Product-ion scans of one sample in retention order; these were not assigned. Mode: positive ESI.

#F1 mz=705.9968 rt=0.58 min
86.093;12
447.024;13
582.022;14
584.246;9
602.008;29
603.033;9
622.019;15
644.010;100
645.010;20
685.972;13

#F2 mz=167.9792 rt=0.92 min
84.959;39
89.061;25
102.970;5
125.987;7
138.992;5
143.994;6
151.004;6
151.096;100
152.101;5
167.975;7

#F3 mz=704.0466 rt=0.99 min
84.084;5
107.039;9
209.914;5
288.942;7
415.974;5
531.971;6
602.015;22
644.006;100
645.008;9
685.962;9

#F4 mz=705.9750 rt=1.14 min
230.983;8
235.977;9
389.004;9
578.194;9
582.016;10
602.025;24
644.012;100
645.015;27
665.992;12
705.977;94

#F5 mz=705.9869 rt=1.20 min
83.023;6
356.929;7
495.947;6
538.014;7
583.067;9
602.024;21
644.010;100
644.973;8
645.017;7
705.978;61

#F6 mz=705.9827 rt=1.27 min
84.961;9
190.949;6
229.919;6
252.931;6
602.019;14
644.005;100
645.010;25
645.062;6
685.972;14
705.985;36

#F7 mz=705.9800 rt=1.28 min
83.023;11
129.053;10
393.980;8
602.023;23
617.972;10
638.999;10
644.013;100
645.008;33
685.984;11
705.984;63

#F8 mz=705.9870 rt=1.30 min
88.115;11
315.026;8
501.996;10
602.022;20
622.037;13
643.954;17
644.007;100
645.016;36
646.035;12
705.977;79

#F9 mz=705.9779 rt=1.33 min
309.964;7
330.932;6
365.869;7
419.964;7
478.002;6
602.023;16
603.021;11
644.010;100
645.009;9
705.980;54

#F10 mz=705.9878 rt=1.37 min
201.968;6
331.008;5
343.933;6
352.939;5
360.048;5
519.495;7
602.024;7
644.011;100
645.008;17
705.985;61

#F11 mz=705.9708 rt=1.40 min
84.913;7
86.059;7
102.968;6
266.978;9
491.939;9
575.946;7
602.031;17
644.010;100
644.992;13
685.881;8

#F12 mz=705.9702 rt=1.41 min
243.944;7
597.771;4
602.018;22
603.030;5
623.020;5
644.011;100
645.018;19
646.023;7
685.984;5
689.995;5

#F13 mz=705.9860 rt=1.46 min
378.740;5
488.965;5
542.018;6
543.012;6
602.017;12
622.020;5
644.013;100
645.010;20
685.968;8
705.979;45

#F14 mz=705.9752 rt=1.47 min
84.910;7
460.455;7
516.560;6
582.058;7
597.800;5
602.029;8
644.013;100
644.971;8
645.021;9
646.017;7

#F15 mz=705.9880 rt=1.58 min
296.092;7
331.960;9
372.956;8
420.282;9
602.020;16
644.020;89
645.016;24
653.692;9
685.975;16
705.979;100

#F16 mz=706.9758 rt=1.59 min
284.918;7
330.930;7
388.973;7
393.987;8
582.029;7
602.023;14
606.797;9
644.010;100
645.008;18
706.983;16

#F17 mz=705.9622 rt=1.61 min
84.955;5
291.942;5
336.041;5
504.030;5
553.693;6
582.021;6
602.018;12
618.909;5
644.004;100
645.004;25

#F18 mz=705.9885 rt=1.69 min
267.947;7
408.880;7
471.956;6
533.715;8
566.993;11
602.037;15
644.013;100
645.013;24
686.989;7
705.981;94

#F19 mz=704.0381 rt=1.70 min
80.948;10
106.953;6
290.011;5
463.876;5
580.410;7
602.014;9
644.012;100
645.005;17
658.010;6
676.200;7

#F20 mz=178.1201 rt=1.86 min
91.049;8
119.024;4
119.051;23
132.003;3
136.952;4
145.943;4
150.012;5
155.974;3
158.964;8
178.123;100

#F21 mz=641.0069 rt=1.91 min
251.944;36
355.815;33
382.901;48
413.988;40
461.045;33
479.913;46
484.375;42
602.050;85
621.977;49
641.001;100

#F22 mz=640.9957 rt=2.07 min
271.939;55
338.076;61
462.728;63
466.918;67
522.005;78
565.477;61
591.768;61
602.028;82
622.829;65
640.997;100

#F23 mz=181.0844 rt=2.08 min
97.974;7
113.963;14
123.043;10
124.050;7
139.086;10
142.965;7
157.972;8
159.968;23
165.110;6
181.084;100

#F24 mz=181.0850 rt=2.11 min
97.968;17
113.963;8
123.045;31
139.963;15
141.960;16
157.977;10
159.980;12
165.112;8
166.024;8
181.083;100

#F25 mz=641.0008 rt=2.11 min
241.099;23
365.881;22
388.982;23
436.830;17
463.182;15
506.117;23
518.009;22
563.000;16
602.026;22
641.003;100

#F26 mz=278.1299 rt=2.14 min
100.084;3
128.041;2
219.068;3
231.923;2
255.073;2
259.061;2
259.116;100
260.117;18
276.254;3
278.128;41

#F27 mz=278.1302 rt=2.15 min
200.006;2
212.990;2
217.127;2
249.824;2
250.897;2
251.080;3
259.115;100
260.117;16
261.125;3
278.131;53

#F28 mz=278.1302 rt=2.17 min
132.957;3
133.998;5
158.025;3
193.048;2
213.929;4
251.080;3
259.114;100
260.123;14
260.213;3
278.127;26

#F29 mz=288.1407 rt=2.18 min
89.061;25
139.005;18
153.091;20
171.058;29
231.082;23
233.055;19
266.081;19
269.152;20
273.097;32
288.138;100

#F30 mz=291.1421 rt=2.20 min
137.099;6
158.020;6
168.928;7
178.967;8
192.084;8
223.964;6
224.018;6
289.084;8
289.145;7
291.142;100

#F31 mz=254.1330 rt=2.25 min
89.059;30
103.040;13
104.043;3
121.088;10
133.087;26
177.110;7
195.119;6
207.121;10
235.121;7
239.149;100

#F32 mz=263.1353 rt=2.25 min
221.018;1
261.081;2
261.131;100
263.136;23

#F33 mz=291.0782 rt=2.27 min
99.958;7
151.091;10
177.042;12
203.065;7
205.014;7
223.019;7
248.870;7
249.045;21
289.088;100
291.080;52

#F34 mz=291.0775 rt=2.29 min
133.015;6
168.055;7
201.063;5
202.010;5
227.209;7
231.085;6
238.896;5
289.058;11
289.092;100
291.077;13

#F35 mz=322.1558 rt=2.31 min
277.105;2
303.141;100
304.143;15
305.145;1
322.156;43

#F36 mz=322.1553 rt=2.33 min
303.142;100
304.145;13
322.156;40

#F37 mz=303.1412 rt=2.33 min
173.078;4
199.064;4
199.974;4
200.990;3
213.031;5
266.127;6
277.005;4
285.084;5
301.129;4
303.142;100

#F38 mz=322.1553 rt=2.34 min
235.016;2
239.134;2
303.091;2
303.141;100
304.142;12
320.144;3
322.155;43

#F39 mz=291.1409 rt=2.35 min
128.986;6
153.020;8
167.108;8
233.092;6
247.045;7
259.115;43
260.118;17
271.155;9
273.136;7
291.141;100

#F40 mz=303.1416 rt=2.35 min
105.069;4
125.098;3
209.050;3
217.113;6
258.145;5
263.859;3
284.135;3
287.157;3
301.083;3
303.143;100

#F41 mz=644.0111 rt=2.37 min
85.034;12
245.155;9
294.122;12
353.783;9
395.911;10
479.162;13
487.097;12
602.024;14
641.023;24
644.012;100

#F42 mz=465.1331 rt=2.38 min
89.060;10
101.061;8
143.031;8
295.059;8
295.802;8
363.862;9
364.949;8
369.418;11
463.187;12
465.139;100

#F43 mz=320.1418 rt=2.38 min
81.069;6
84.962;6
138.104;6
217.103;8
217.822;7
229.070;14
233.977;7
275.111;44
303.142;89
320.141;100

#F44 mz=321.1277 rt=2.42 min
261.133;8
303.143;2
319.136;100

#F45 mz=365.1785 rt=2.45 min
173.992;2
233.068;3
277.096;5
288.048;2
321.120;16
322.129;2
347.167;45
348.169;5
363.169;2
365.179;100

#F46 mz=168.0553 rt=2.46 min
84.960;16
117.038;12
125.988;8
126.044;13
135.026;4
139.053;24
146.037;4
148.055;8
151.097;6
168.055;100

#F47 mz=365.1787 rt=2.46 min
141.019;1
153.027;1
318.386;1
321.133;2
331.295;1
347.168;22
348.171;3
356.155;1
363.165;3
365.178;100

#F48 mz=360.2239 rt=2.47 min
87.045;100
131.068;15
175.097;9
201.117;15
217.094;10
219.123;48
221.130;10
307.175;44
308.174;13
325.193;9

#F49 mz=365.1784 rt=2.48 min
187.025;1
195.099;1
247.050;1
252.318;2
274.049;1
277.097;2
347.168;22
348.172;3
363.158;4
365.178;100

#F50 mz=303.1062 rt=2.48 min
174.082;5
189.017;3
193.122;3
212.016;3
212.080;3
212.852;3
277.987;5
280.998;4
284.130;13
303.108;100

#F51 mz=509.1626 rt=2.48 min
140.084;6
195.119;6
225.023;6
240.098;6
242.027;6
347.900;5
410.207;6
461.444;6
507.170;17
509.165;100

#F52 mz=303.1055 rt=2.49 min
213.075;2
227.098;2
239.047;3
242.112;2
260.877;3
284.127;3
284.173;2
285.134;7
294.047;2
303.105;100

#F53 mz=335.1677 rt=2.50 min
168.887;6
199.076;4
207.058;5
208.206;4
282.068;5
303.097;3
303.143;60
304.143;7
333.113;12
335.170;100

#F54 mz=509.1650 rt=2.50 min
133.086;8
265.102;9
287.141;6
385.018;6
409.214;6
431.194;5
432.712;9
472.708;9
484.129;6
509.164;100

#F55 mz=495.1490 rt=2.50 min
81.067;9
133.086;7
133.101;6
167.014;6
335.197;7
347.170;6
362.157;6
375.183;7
395.160;5
495.150;100

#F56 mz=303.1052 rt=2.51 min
194.991;2
210.086;2
227.098;2
231.086;5
259.071;2
281.036;3
284.132;2
284.177;2
285.133;2
303.106;100

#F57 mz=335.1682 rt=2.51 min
146.050;5
170.100;4
249.914;5
267.024;4
290.909;4
303.141;51
316.208;6
333.111;9
333.152;5
335.167;100

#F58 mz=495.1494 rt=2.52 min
197.121;5
267.971;5
292.868;6
307.052;6
375.199;10
376.202;6
385.218;5
446.311;7
474.782;5
495.148;100

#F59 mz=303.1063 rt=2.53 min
131.971;2
173.096;2
185.076;2
216.132;4
231.085;34
232.091;4
233.084;2
238.960;2
250.943;3
303.104;100

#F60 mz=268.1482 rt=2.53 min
89.060;65
131.073;4
133.088;37
134.088;6
145.065;4
177.112;22
195.118;15
207.102;4
239.150;100
240.181;4

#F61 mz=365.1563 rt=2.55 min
231.083;1
251.083;1
305.055;1
305.159;2
319.133;2
363.163;100
365.159;76

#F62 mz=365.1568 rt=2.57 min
305.157;8
306.159;2
363.163;100
365.159;21

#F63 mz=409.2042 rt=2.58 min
103.044;2
233.074;3
277.098;2
321.118;4
351.050;2
365.149;19
366.153;3
391.194;35
392.198;3
409.205;100

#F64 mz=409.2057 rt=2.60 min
235.097;2
334.917;2
349.065;4
365.150;6
365.874;3
371.209;2
391.196;29
392.197;14
407.176;4
409.204;100

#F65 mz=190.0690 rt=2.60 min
117.041;10
126.044;18
139.051;26
145.017;10
148.056;20
148.955;7
155.052;8
161.063;26
174.791;10
190.067;100

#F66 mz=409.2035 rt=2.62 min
127.991;3
218.994;4
233.072;4
269.113;4
279.013;4
391.194;38
393.195;4
407.123;4
407.188;12
409.205;100

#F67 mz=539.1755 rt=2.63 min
125.001;6
211.020;6
349.054;6
419.221;7
428.954;5
439.241;10
449.183;6
537.132;10
537.211;5
539.175;100

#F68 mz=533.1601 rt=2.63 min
189.050;6
234.084;6
248.909;5
251.075;6
365.152;6
437.236;100
438.239;20
494.492;6
531.198;10
533.161;32

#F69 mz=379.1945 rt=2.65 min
103.038;21
120.993;9
201.077;8
229.920;10
295.199;8
343.408;9
347.166;15
377.096;9
377.141;27
379.191;100

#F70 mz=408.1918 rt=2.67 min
217.104;3
231.087;3
305.156;5
319.133;5
331.719;2
339.222;3
349.186;5
363.164;7
381.461;3
408.193;100

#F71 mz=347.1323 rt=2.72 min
132.968;1
197.012;1
217.098;1
249.207;1
271.121;1
274.153;1
275.108;12
276.111;1
329.189;1
347.133;100

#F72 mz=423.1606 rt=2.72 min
157.016;3
207.055;5
293.103;4
305.162;6
321.137;3
363.166;12
363.963;3
365.143;4
421.168;100
423.161;59

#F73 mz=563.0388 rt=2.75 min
156.013;3
271.033;4
272.000;2
292.973;2
293.013;100
294.015;12
295.008;12
295.109;2
308.990;2
481.258;4

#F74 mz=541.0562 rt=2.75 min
92.050;2
108.043;2
156.011;41
157.014;4
158.008;2
270.963;1
271.032;100
272.036;10
273.027;7
459.289;1

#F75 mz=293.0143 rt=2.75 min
87.051;7
92.049;7
102.092;5
123.118;5
171.985;6
185.097;6
237.060;6
243.140;6
291.172;8
293.014;100

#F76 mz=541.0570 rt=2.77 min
108.046;2
155.988;3
156.012;54
157.013;3
177.970;1
271.032;100
271.120;1
272.035;15
273.028;10
274.028;2

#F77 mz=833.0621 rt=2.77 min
271.032;2
292.953;2
293.014;100
294.017;14
295.009;9
311.026;3
563.043;15
564.038;3
565.042;2
566.029;1

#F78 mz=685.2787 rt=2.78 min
89.059;17
133.086;23
134.090;5
156.010;10
177.113;8
221.146;3
271.034;7
272.034;3
415.254;100
416.257;25

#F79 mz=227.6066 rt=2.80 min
145.018;28
148.059;8
152.059;8
161.068;36
163.029;20
183.079;62
189.045;36
205.043;8
205.092;100
207.053;28

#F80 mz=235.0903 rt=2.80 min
89.058;14
147.037;25
152.059;21
160.989;17
161.068;15
182.058;16
205.016;37
205.077;15
212.084;18
235.091;100

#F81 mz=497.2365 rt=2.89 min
174.117;1
363.173;1
451.213;2
479.251;1
495.143;1
495.240;100
497.236;71

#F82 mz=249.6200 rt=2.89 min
139.052;26
161.065;37
163.029;17
174.071;14
183.080;27
189.043;22
196.086;17
207.054;46
227.104;100
233.070;33

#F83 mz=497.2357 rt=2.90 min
437.235;5
438.242;1
495.241;100
497.238;39

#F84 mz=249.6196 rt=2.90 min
139.052;16
145.018;30
161.065;33
174.072;17
183.080;14
189.045;28
205.092;35
207.054;31
227.104;100
233.071;23

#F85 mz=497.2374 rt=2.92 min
437.236;11
438.240;3
495.242;100
497.240;15

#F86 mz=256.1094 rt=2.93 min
143.973;11
159.062;11
161.063;17
168.061;11
181.034;11
183.076;18
205.093;29
227.102;24
239.148;16
256.108;100

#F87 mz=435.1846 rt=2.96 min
133.064;2
133.087;3
318.096;2
363.172;4
391.173;3
392.895;3
405.074;3
407.217;3
416.262;3
435.184;100

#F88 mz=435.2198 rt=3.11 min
90.063;2
133.086;6
187.082;2
210.119;2
217.119;2
375.164;2
377.220;2
384.197;2
433.204;23
435.220;100

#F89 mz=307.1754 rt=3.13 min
89.058;100
122.069;23
133.088;74
144.078;66
166.090;94
177.109;21
178.120;19
188.100;27
305.167;28
307.175;36

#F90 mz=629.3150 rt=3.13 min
89.060;1
315.154;2
315.658;2
316.160;2
539.261;1
540.274;1
583.296;2
627.149;2
627.319;57
629.314;100

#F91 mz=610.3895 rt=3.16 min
87.044;3
89.060;29
133.086;27
177.112;11
221.136;3
591.358;49
592.363;14
593.363;3
608.386;100
610.394;8

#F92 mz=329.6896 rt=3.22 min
87.042;9
89.060;100
90.063;17
133.086;56
144.079;53
166.090;48
177.113;38
188.103;43
210.119;16
221.138;12

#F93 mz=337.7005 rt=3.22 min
89.061;100
133.087;85
144.078;55
166.090;84
177.110;23
188.105;29
189.044;23
232.133;22
315.158;38
329.188;34

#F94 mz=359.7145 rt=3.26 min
89.061;100
133.087;65
144.078;50
166.091;53
177.112;19
188.103;30
210.116;27
221.139;16
337.170;16
351.200;33

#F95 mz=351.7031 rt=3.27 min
87.045;9
89.060;100
90.064;14
133.087;64
134.088;10
144.077;96
166.091;67
177.113;46
188.104;47
221.141;13

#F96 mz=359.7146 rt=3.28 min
89.060;100
133.086;59
144.078;44
166.091;65
177.113;22
188.105;30
210.117;34
232.131;16
233.069;15
351.201;48

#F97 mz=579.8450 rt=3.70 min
89.060;95
133.087;97
177.113;70
221.139;32
232.129;31
568.862;33
571.333;90
571.832;50
577.869;32
579.848;100

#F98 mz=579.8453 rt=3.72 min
89.060;79
133.087;100
177.113;41
221.141;22
254.145;22
568.855;20
571.330;59
571.830;29
577.365;25
579.845;85

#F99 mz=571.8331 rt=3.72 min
89.060;99
133.086;100
144.077;16
166.090;14
177.112;58
188.104;32
210.117;21
221.140;26
232.128;17
265.166;14

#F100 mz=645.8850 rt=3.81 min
89.060;84
133.086;84
177.112;48
221.137;28
634.891;37
637.373;28
637.872;25
643.410;29
643.909;31
645.883;100

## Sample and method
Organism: Homo sapiens
Acquired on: maXis impact HD
Extract: 90% ethanol-water
Method: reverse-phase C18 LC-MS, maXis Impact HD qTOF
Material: stool (fecal swab)
Dataset: American Gut Phase 1 - Metabolomics
